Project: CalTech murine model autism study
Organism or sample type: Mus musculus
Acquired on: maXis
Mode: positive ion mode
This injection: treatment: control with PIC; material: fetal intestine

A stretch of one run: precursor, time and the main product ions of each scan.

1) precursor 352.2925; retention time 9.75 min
[82.0639:6]
[86.0977:14]
[97.1010:6]
[109.1033:8]
[113.0750:5]
[117.0723:5]
[123.1161:4]
[125.0053:17]
[133.1066:10]
[135.1127:5]
[139.0971:5]
[184.0748:100]
[185.0089:5]
[185.0777:14]
[186.0664:3]
[196.0152:5]
[207.0386:5]
[224.1569:5]
[239.2202:5]
[239.2410:4]
[258.8186:4]
[264.2351:4]
[264.2700:79]
[265.2767:8]
[291.1214:4]
[306.9965:5]
[315.2540:6]
[330.1252:6]
[331.2988:15]
[331.8243:3]
[343.3021:13]
[350.6674:4]

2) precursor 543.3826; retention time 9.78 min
[120.0510:7]
[121.0550:5]
[123.1205:7]
[127.1129:5]
[149.0744:27]
[248.0178:5]
[254.0295:7]
[261.1331:6]
[265.2556:10]
[284.2820:6]
[294.2780:6]
[295.1459:6]
[311.8632:5]
[319.2672:7]
[336.2870:15]
[337.2882:10]
[389.2748:6]
[398.3694:10]
[399.3652:5]
[413.2677:7]
[413.3176:100]
[414.3238:29]
[415.2843:6]
[415.3237:14]
[454.4679:5]
[466.1004:5]
[507.4872:5]
[519.0012:8]
[524.9174:6]
[525.3741:45]
[526.3821:22]
[527.3679:13]
[528.2747:5]
[528.3598:6]
[541.2347:7]
[543.3774:9]

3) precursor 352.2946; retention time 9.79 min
[75.0266:6]
[85.1003:5]
[90.0547:9]
[124.9964:30]
[149.0110:8]
[149.1278:7]
[161.0811:9]
[163.0762:6]
[166.0573:8]
[172.9497:5]
[184.0739:100]
[185.0858:14]
[186.0774:9]
[194.1853:10]
[208.2092:14]
[222.9983:11]
[239.1964:6]
[239.2385:7]
[260.9133:9]
[260.9601:6]
[263.8815:12]
[264.2195:7]
[264.2696:69]
[265.2753:18]
[275.0455:7]
[282.8747:5]
[293.1669:9]
[307.8729:13]
[309.2037:8]
[331.3054:22]
[339.9427:9]
[343.0593:11]
[343.2878:47]
[343.7862:15]

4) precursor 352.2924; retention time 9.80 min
[84.0799:11]
[85.0995:21]
[95.0874:5]
[103.0614:8]
[111.1139:7]
[121.1011:4]
[125.0022:13]
[125.0366:5]
[131.0906:5]
[138.8515:5]
[139.0457:6]
[153.0199:6]
[166.1598:6]
[184.0369:5]
[184.0731:100]
[185.0762:15]
[186.0771:7]
[193.0062:7]
[215.9972:4]
[226.9184:7]
[248.2491:6]
[251.8886:6]
[258.2682:5]
[262.2254:5]
[264.1960:4]
[264.2696:99]
[265.2751:20]
[266.2708:6]
[315.1563:6]
[329.1316:5]
[331.2784:5]
[331.3027:17]
[343.2881:21]
[343.7745:4]
[344.2031:4]
[349.9503:5]

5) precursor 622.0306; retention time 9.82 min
[150.0188:5]
[161.1279:4]
[163.0149:4]
[166.9645:4]
[186.0672:4]
[225.9935:4]
[232.9935:4]
[245.9329:4]
[254.9240:4]
[264.9356:4]
[266.1006:4]
[274.9224:5]
[289.9487:4]
[331.9564:4]
[334.1548:5]
[349.9619:7]
[351.9654:6]
[353.2548:6]
[358.7873:4]
[395.9692:7]
[398.9719:4]
[413.9757:6]
[455.7369:5]
[479.0049:5]
[488.0132:4]
[503.4357:4]
[514.3610:4]
[532.6647:4]
[535.7886:4]
[537.4581:8]
[540.0146:7]
[541.0198:4]
[601.5975:4]
[619.3467:11]
[620.3815:6]
[622.0320:100]

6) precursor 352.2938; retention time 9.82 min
[86.0951:5]
[117.0728:4]
[124.9992:9]
[137.1349:6]
[149.1019:5]
[155.9445:10]
[166.8679:4]
[184.0724:100]
[185.0793:10]
[194.9279:5]
[206.0180:5]
[229.8894:6]
[243.8931:4]
[256.2672:15]
[264.2706:72]
[265.2787:21]
[291.2649:6]
[294.2309:8]
[304.8885:5]
[320.8041:5]
[326.8128:4]
[331.2655:5]
[331.2975:12]
[343.2904:30]
[343.7809:9]
[344.2811:22]
[345.2113:5]

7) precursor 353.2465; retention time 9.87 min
[85.0475:5]
[85.0980:4]
[95.0875:6]
[117.0679:6]
[125.0003:24]
[165.1138:5]
[172.9568:5]
[174.9994:7]
[176.8749:6]
[184.0751:100]
[185.0770:6]
[209.1221:7]
[239.2455:10]
[240.1547:5]
[256.2724:5]
[259.2372:5]
[264.2701:71]
[265.2778:12]
[266.2681:4]
[272.8810:5]
[293.1010:5]
[296.6817:8]
[299.1521:5]
[301.2346:4]
[331.3031:14]
[331.7005:4]
[343.2901:32]
[343.7900:8]
[344.2924:11]
[350.8078:4]
[351.1348:4]
[351.1784:4]
[351.2263:24]
[353.2429:67]

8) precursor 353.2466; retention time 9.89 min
[86.0958:8]
[93.0349:11]
[101.0421:6]
[111.1154:9]
[113.0670:7]
[124.9983:7]
[125.0641:6]
[131.0923:7]
[135.0842:6]
[146.9946:6]
[162.1030:6]
[166.0634:9]
[184.0751:100]
[185.0725:6]
[236.0644:7]
[239.2348:6]
[254.2041:7]
[264.2703:79]
[265.2741:30]
[315.7501:9]
[331.2268:7]
[331.2956:6]
[341.0936:8]
[343.2911:27]
[351.2206:10]
[353.2463:97]

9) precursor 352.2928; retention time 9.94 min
[86.0948:4]
[107.0518:5]
[113.0758:4]
[124.9977:6]
[182.0458:8]
[184.0728:100]
[184.9828:4]
[208.2005:3]
[239.2483:5]
[257.2267:5]
[260.0097:4]
[264.2717:40]
[265.2740:14]
[266.2714:4]
[311.1418:4]
[313.2923:5]
[314.8884:4]
[315.1711:5]
[317.8557:5]
[331.2678:4]
[331.3103:11]
[332.9614:4]
[334.2774:9]
[336.2211:4]
[343.2794:4]

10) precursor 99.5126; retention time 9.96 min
[87.0094:42]
[88.0051:52]
[97.0094:100]
[97.0286:44]

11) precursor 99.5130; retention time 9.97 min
[79.9985:25]
[87.0027:23]
[92.0043:23]
[96.0104:22]
[96.9549:23]
[97.0103:100]
[97.0284:27]
[98.0035:44]

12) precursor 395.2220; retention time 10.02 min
[118.9687:17]
[131.0012:11]
[145.0157:27]
[153.0180:18]
[157.0192:26]
[158.9935:17]
[160.9844:25]
[161.9847:12]
[173.0114:12]
[174.9909:32]
[176.9867:16]
[177.0085:44]
[181.0361:14]
[184.9861:15]
[186.9868:13]
[189.0068:64]
[191.0069:20]
[214.0580:13]
[243.0511:14]
[246.0826:14]
[282.3134:12]
[283.1236:12]
[313.1655:13]
[314.1430:12]
[331.1823:14]
[333.1737:15]
[347.1860:15]
[349.1850:80]
[350.1913:12]
[359.8131:12]
[367.2059:100]
[369.1951:30]
[372.1988:54]
[374.2017:28]
[393.3105:26]
[395.2252:55]

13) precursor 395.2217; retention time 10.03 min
[143.0059:13]
[145.0176:13]
[147.0110:15]
[153.0224:18]
[155.0383:13]
[157.0146:18]
[158.9942:16]
[171.0007:21]
[173.0103:21]
[174.9936:68]
[177.0054:52]
[179.0023:13]
[181.0535:17]
[187.0088:13]
[189.0059:68]
[191.0071:24]
[213.0468:21]
[313.1696:29]
[331.1766:65]
[331.2162:29]
[333.1781:15]
[348.3339:14]
[349.1863:54]
[350.1909:19]
[351.1836:22]
[353.2858:19]
[367.1979:100]
[368.2049:16]
[369.1981:28]
[372.2084:77]
[373.2070:33]
[374.1647:15]
[374.2206:14]
[390.2170:35]
[393.3116:16]
[395.2218:19]

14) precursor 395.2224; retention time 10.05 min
[131.0016:15]
[140.9869:27]
[145.0170:13]
[159.0215:11]
[163.0255:10]
[165.0437:13]
[171.0301:14]
[173.0068:15]
[174.9716:15]
[174.9918:23]
[176.9811:13]
[177.0080:19]
[187.0276:18]
[189.0078:28]
[191.0070:12]
[201.0074:10]
[203.0153:16]
[211.0556:15]
[271.0715:12]
[273.7137:10]
[329.1859:14]
[331.1792:32]
[333.1818:13]
[349.1887:54]
[350.1942:12]
[351.1869:30]
[354.1968:14]
[367.1051:14]
[367.1968:79]
[368.1929:18]
[369.2009:29]
[372.2044:100]
[373.2101:15]
[374.1956:17]
[393.2674:24]
[393.2975:17]

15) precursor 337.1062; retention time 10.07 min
[159.1221:8]
[197.9179:12]
[207.2142:9]
[212.8986:14]
[219.8698:13]
[226.8708:6]
[233.0649:8]
[254.7194:6]
[268.2673:12]
[270.2441:21]
[272.9145:13]
[276.9427:11]
[287.2405:11]
[294.9913:14]
[295.2085:16]
[303.2388:12]
[303.7433:12]
[306.7484:13]
[309.9205:7]
[313.1978:22]
[313.2477:8]
[331.2165:23]
[332.1915:9]
[335.1729:14]
[335.2667:14]
[337.1046:100]

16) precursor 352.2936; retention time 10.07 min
[86.0950:10]
[95.0105:7]
[125.0020:24]
[125.9559:8]
[132.0644:15]
[164.0770:5]
[184.0319:8]
[184.0756:100]
[224.1861:10]
[239.2507:10]
[256.2719:11]
[257.2584:14]
[264.2168:13]
[264.2722:96]
[265.2799:10]
[273.8908:8]
[313.2080:12]
[314.1668:10]
[317.1948:10]
[331.2129:25]
[343.2879:37]
[343.7552:9]
[344.2889:14]
[350.2717:11]

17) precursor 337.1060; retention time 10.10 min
[80.9457:9]
[195.1790:10]
[212.0721:8]
[227.0220:6]
[239.8867:8]
[270.1761:7]
[270.2464:23]
[272.8680:8]
[293.1299:8]
[297.2773:13]
[324.8376:8]
[331.2165:29]
[334.8121:9]
[337.1094:100]

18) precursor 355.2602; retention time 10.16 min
[83.0843:4]
[98.8798:10]
[101.0424:4]
[115.8806:4]
[125.0014:5]
[131.0033:5]
[131.0884:3]
[135.0850:4]
[137.1298:4]
[184.0738:30]
[186.0781:9]
[192.0041:5]
[251.1231:5]
[254.2437:4]
[264.2690:4]
[265.2411:6]
[266.9541:3]
[270.2416:11]
[282.3155:4]
[292.1678:7]
[293.2639:4]
[313.2055:4]
[331.3020:19]
[333.2094:5]
[333.3018:6]
[334.0536:4]
[334.3093:5]
[335.1657:5]
[337.9674:5]
[338.3460:4]
[348.8229:9]
[349.3238:6]
[349.8459:5]
[353.2071:4]
[353.2898:6]
[355.2651:100]

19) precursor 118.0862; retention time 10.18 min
[116.9669:7]
[117.9447:6]
[117.9663:9]
[118.0869:100]

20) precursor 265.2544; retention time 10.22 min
[81.0706:29]
[83.0500:39]
[85.0956:41]
[95.0837:33]
[97.0998:100]
[113.0971:46]
[121.1023:74]
[135.1152:48]
[137.1390:62]
[139.1091:80]
[149.1302:64]
[189.0008:41]
[222.1088:44]
[243.9261:38]
[247.2435:62]
[259.1161:33]

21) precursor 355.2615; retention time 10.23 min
[124.0790:6]
[126.0672:4]
[133.0959:6]
[143.0920:5]
[143.1791:7]
[184.0723:5]
[185.0783:4]
[189.1332:5]
[191.0071:4]
[203.1446:3]
[204.0251:3]
[218.8761:4]
[253.1147:3]
[253.2788:3]
[253.9013:5]
[295.1252:7]
[295.2520:2]
[331.2978:11]
[331.9161:5]
[332.3029:4]
[334.8169:6]
[340.2197:3]
[353.2843:15]
[355.2617:100]

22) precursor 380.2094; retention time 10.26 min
[130.9939:11]
[141.0200:15]
[142.9983:25]
[155.0007:14]
[157.0155:10]
[168.9730:8]
[170.9957:19]
[171.0334:13]
[172.0152:9]
[174.9908:47]
[181.0229:11]
[185.0098:17]
[189.0043:45]
[193.0497:9]
[195.0724:12]
[199.0278:16]
[203.0219:20]
[204.0116:9]
[205.0139:16]
[209.0862:12]
[214.0287:8]
[217.0374:12]
[252.0849:9]
[255.0863:9]
[281.1044:8]
[335.1509:8]
[337.1689:11]
[339.1796:28]
[339.2199:9]
[340.1855:13]
[341.1871:22]
[357.1902:100]
[358.1969:17]
[359.1922:23]
[378.3032:21]
[380.2039:11]

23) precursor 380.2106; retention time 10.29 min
[100.0731:11]
[155.0009:9]
[155.0551:9]
[167.0387:9]
[169.0184:9]
[171.0450:9]
[175.9811:11]
[185.0041:16]
[186.0463:10]
[186.9918:9]
[189.0068:26]
[190.9837:11]
[191.0041:12]
[195.1197:9]
[203.0229:33]
[205.0196:11]
[209.0582:10]
[213.0097:14]
[215.0373:10]
[239.0980:11]
[254.8739:9]
[256.1456:12]
[293.1130:9]
[318.2128:12]
[337.1742:9]
[338.3428:9]
[339.1819:43]
[339.2308:11]
[341.1671:12]
[355.8142:9]
[357.1932:100]
[358.2030:15]
[359.1920:20]
[359.2810:10]
[360.1893:17]
[380.2106:9]

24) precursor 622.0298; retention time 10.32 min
[149.1327:4]
[205.1096:4]
[213.0124:4]
[233.1462:4]
[236.9720:5]
[237.0912:4]
[245.9340:4]
[247.9425:4]
[248.9118:7]
[252.9233:5]
[257.0346:4]
[280.2711:5]
[291.9262:4]
[293.2053:4]
[310.9965:6]
[329.9554:7]
[334.9643:4]
[339.2224:4]
[341.3039:4]
[354.9522:4]
[362.2706:4]
[387.2865:4]
[392.0417:8]
[393.9715:5]
[397.2187:4]
[449.7179:6]
[455.9895:9]
[458.9594:4]
[475.9822:7]
[480.6528:4]
[497.9984:4]
[540.0052:9]
[595.1603:4]
[598.6902:4]
[619.3718:11]
[622.0295:100]

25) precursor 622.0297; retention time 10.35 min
[117.0926:5]
[138.0602:6]
[149.9810:5]
[168.0057:5]
[175.0686:5]
[185.0058:4]
[203.9657:4]
[205.1598:6]
[205.8685:4]
[221.9330:5]
[227.0393:4]
[233.1711:4]
[244.9277:4]
[245.9383:10]
[248.9822:4]
[265.2604:5]
[275.1711:4]
[288.9399:6]
[354.9522:4]
[360.1969:4]
[384.0182:6]
[391.8950:4]
[393.9759:6]
[446.4945:5]
[449.6545:4]
[455.9931:5]
[475.9425:5]
[477.9854:8]
[489.1727:5]
[540.0074:14]
[573.3649:4]
[576.3856:6]
[582.1396:4]
[619.3505:9]
[620.4471:4]
[622.0278:100]

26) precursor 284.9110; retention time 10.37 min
[116.9722:64]
[121.1004:83]
[130.1245:72]
[135.1180:89]
[153.1228:36]
[161.1273:60]
[196.1079:53]
[207.0014:74]
[209.8927:40]
[210.8871:57]
[216.9245:43]
[230.8795:43]
[235.8947:68]
[238.8835:43]
[241.1822:51]
[242.2522:100]
[243.2867:40]
[243.8793:62]
[253.9176:51]
[257.8906:38]
[259.9345:68]
[260.0728:30]
[262.8909:40]
[264.8884:45]
[265.2554:51]
[269.9037:49]
[279.9104:34]
[281.9081:70]
[283.1396:36]
[283.2654:49]
[283.3035:38]

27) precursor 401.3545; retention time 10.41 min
[74.9314:7]
[81.0671:6]
[87.0996:7]
[95.0808:7]
[109.0788:8]
[109.1014:100]
[110.1072:13]
[121.0669:7]
[127.1103:28]
[128.1162:6]
[133.0982:8]
[149.0128:9]
[175.1097:7]
[184.0737:22]
[227.1784:7]
[229.1560:6]
[239.2366:7]
[251.1173:9]
[259.1548:7]
[288.9364:11]
[315.2701:7]
[335.1927:7]
[355.2208:9]
[365.2074:8]
[365.3409:27]
[366.3452:9]
[371.7516:9]
[372.3317:8]
[373.0431:7]
[377.2737:8]
[380.7579:7]
[383.2664:11]
[383.3325:32]
[389.2583:14]
[389.7597:8]
[390.2619:16]

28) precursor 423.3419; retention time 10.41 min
[81.0688:4]
[97.0995:4]
[102.0924:6]
[154.9352:6]
[157.0157:4]
[174.9872:4]
[184.0763:10]
[197.0633:6]
[203.1849:5]
[205.0338:5]
[211.1618:6]
[226.0365:5]
[235.1000:4]
[239.1409:6]
[240.0646:4]
[247.0443:5]
[251.1123:4]
[273.9812:4]
[274.0123:5]
[277.9895:6]
[315.8094:4]
[320.8396:5]
[331.2130:4]
[337.1683:14]
[343.1644:6]
[353.1566:4]
[357.1842:6]
[389.2605:6]
[390.2036:5]
[400.8133:4]
[409.7101:4]
[417.0952:6]
[421.2122:6]
[421.4365:6]
[421.7393:6]
[423.3445:100]

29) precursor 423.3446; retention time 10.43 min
[87.0481:7]
[89.0415:6]
[97.0653:7]
[102.0902:7]
[124.9975:8]
[136.9885:7]
[146.9814:7]
[155.0023:7]
[155.0171:7]
[163.0189:10]
[166.9987:6]
[167.0155:7]
[181.0214:11]
[187.1477:8]
[193.0150:6]
[195.0647:7]
[196.0785:7]
[203.1341:8]
[213.0453:10]
[228.0997:7]
[230.9309:9]
[242.2002:8]
[242.2896:9]
[251.0561:7]
[340.3244:8]
[365.2641:11]
[367.2556:8]
[368.2256:7]
[374.2225:6]
[389.2570:10]
[391.2777:12]
[394.8761:12]
[405.3485:7]
[406.3314:8]
[421.3661:8]
[423.3429:100]

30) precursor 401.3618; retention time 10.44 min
[81.0688:8]
[99.1098:8]
[109.0999:100]
[110.1031:8]
[127.1119:38]
[147.0759:10]
[151.0789:8]
[162.9061:9]
[163.0159:8]
[184.0747:33]
[186.0276:8]
[190.9021:10]
[198.0508:8]
[214.0693:10]
[254.0818:11]
[258.8932:8]
[259.9952:14]
[262.0301:13]
[262.1690:12]
[273.0019:10]
[274.1575:15]
[282.2859:9]
[336.8062:10]
[345.2219:10]
[366.3513:10]
[367.1928:8]
[371.2481:20]
[378.7599:14]
[383.3296:20]
[387.7350:12]
[389.2544:14]
[389.7585:29]
[390.2585:15]
[391.2524:15]
[399.2750:9]
[399.7751:27]

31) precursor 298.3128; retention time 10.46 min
[235.9025:4]
[248.9115:3]
[256.2643:100]
[257.2686:11]
[298.3101:13]

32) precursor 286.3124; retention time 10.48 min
[115.9659:13]
[116.9705:21]
[118.9674:14]
[126.9657:11]
[135.9693:9]
[136.1225:15]
[139.0051:9]
[145.1064:8]
[178.9816:9]
[212.8808:9]
[220.9116:12]
[228.8994:26]
[233.8937:17]
[233.9126:17]
[235.8973:37]
[238.8718:11]
[255.2186:10]
[256.8880:21]
[258.2012:8]
[258.9881:8]
[261.8965:62]
[263.8921:21]
[270.2401:8]
[279.8934:8]
[279.9188:11]
[280.9101:11]
[284.2914:11]
[286.3085:100]

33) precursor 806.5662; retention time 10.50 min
[184.0740:100]
[185.0784:8]
[284.0021:4]
[623.4994:8]
[624.5086:4]
[804.5491:7]
[806.5745:33]

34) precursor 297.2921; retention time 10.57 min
[256.2634:100]
[257.2683:22]

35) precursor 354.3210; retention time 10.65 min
[85.1004:6]
[86.0931:6]
[110.1057:8]
[115.9375:8]
[121.0678:5]
[123.1162:6]
[124.9999:13]
[130.9719:4]
[131.0492:8]
[142.9968:5]
[149.1028:9]
[184.0759:100]
[185.0715:8]
[213.0786:6]
[225.1813:9]
[228.8192:4]
[239.1973:6]
[247.2447:8]
[251.2830:6]
[253.1613:4]
[257.2292:6]
[264.2695:28]
[265.2780:10]
[284.2957:5]
[330.7908:5]
[331.2931:12]
[332.3099:9]
[337.3261:7]
[343.2831:9]
[349.3182:3]
[350.7140:4]
[352.3617:5]
[354.3164:20]

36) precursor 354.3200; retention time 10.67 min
[82.0709:6]
[104.1028:10]
[111.1161:11]
[117.0706:9]
[118.1440:5]
[125.0002:13]
[125.1349:6]
[135.0836:10]
[145.1187:6]
[146.1911:7]
[184.0723:100]
[184.2198:8]
[185.0745:6]
[190.9300:6]
[205.0379:10]
[234.1705:8]
[239.2400:8]
[263.2444:6]
[264.2687:24]
[265.2757:9]
[313.1012:8]
[313.2862:16]
[322.0287:12]
[325.8270:7]
[328.8205:8]
[329.2820:7]
[331.2678:6]
[331.3069:33]
[332.3075:13]
[334.3209:9]
[343.2834:16]
[343.7480:11]
[343.7933:8]
[344.2911:10]
[344.3779:9]
[352.3266:6]

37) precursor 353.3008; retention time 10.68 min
[75.0218:10]
[86.0966:21]
[95.0823:12]
[117.0562:12]
[117.0720:8]
[125.0001:19]
[129.0723:9]
[131.0939:10]
[143.0921:7]
[177.1358:12]
[177.1638:9]
[184.0753:100]
[185.0778:21]
[186.0820:8]
[195.1393:14]
[196.9934:8]
[209.0785:7]
[239.2396:7]
[247.2338:6]
[251.8730:7]
[264.2719:32]
[280.2533:8]
[286.0020:11]
[308.2444:9]
[331.3044:29]
[331.9181:15]
[332.3047:7]
[344.2964:12]
[353.3047:25]

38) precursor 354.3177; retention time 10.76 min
[75.0255:7]
[78.0100:6]
[83.0843:6]
[84.0894:10]
[88.0786:7]
[95.0754:9]
[97.1007:14]
[109.0246:10]
[109.1038:11]
[115.9627:8]
[123.1101:10]
[125.0020:23]
[131.0888:11]
[137.1297:12]
[149.0891:6]
[166.0663:7]
[184.0727:100]
[185.0756:13]
[187.0848:8]
[239.2305:6]
[240.2391:8]
[256.2715:19]
[264.2713:25]
[278.2742:6]
[310.3122:6]
[313.3011:10]
[314.2864:12]
[315.2903:12]
[328.8327:5]
[328.8774:9]
[331.3091:19]
[333.3007:5]
[333.8318:6]
[343.7852:7]
[344.2982:8]
[349.3193:6]

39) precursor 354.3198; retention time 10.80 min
[75.0281:9]
[85.0975:7]
[98.1051:5]
[100.0783:8]
[121.0612:6]
[125.0000:16]
[131.0960:9]
[148.9740:6]
[151.1036:9]
[184.0733:100]
[185.0813:6]
[187.1477:6]
[189.0686:6]
[208.2019:5]
[214.0489:8]
[239.2386:7]
[253.2405:6]
[256.2729:5]
[264.2682:29]
[265.2726:11]
[289.9756:4]
[310.2882:15]
[312.3229:15]
[313.2723:5]
[321.1252:11]
[331.3044:25]
[337.0930:7]
[343.1027:5]
[343.2879:7]
[354.3239:24]

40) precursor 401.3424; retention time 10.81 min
[97.0634:7]
[109.1018:9]
[125.0651:4]
[144.9956:3]
[146.0205:3]
[147.1184:3]
[149.1358:4]
[157.0054:4]
[158.1055:3]
[161.0936:4]
[163.1419:5]
[175.1138:4]
[176.0641:4]
[177.0217:5]
[179.1246:5]
[184.0738:9]
[191.1769:4]
[199.1448:4]
[215.1456:4]
[238.0332:5]
[239.1783:10]
[257.2178:5]
[295.1578:7]
[311.1911:6]
[335.8135:7]
[339.1778:4]
[365.3271:6]
[380.7563:4]
[381.3166:4]
[383.3289:13]
[384.3399:4]
[389.2493:4]
[389.7603:5]
[390.2648:14]
[391.2721:3]
[401.3422:100]
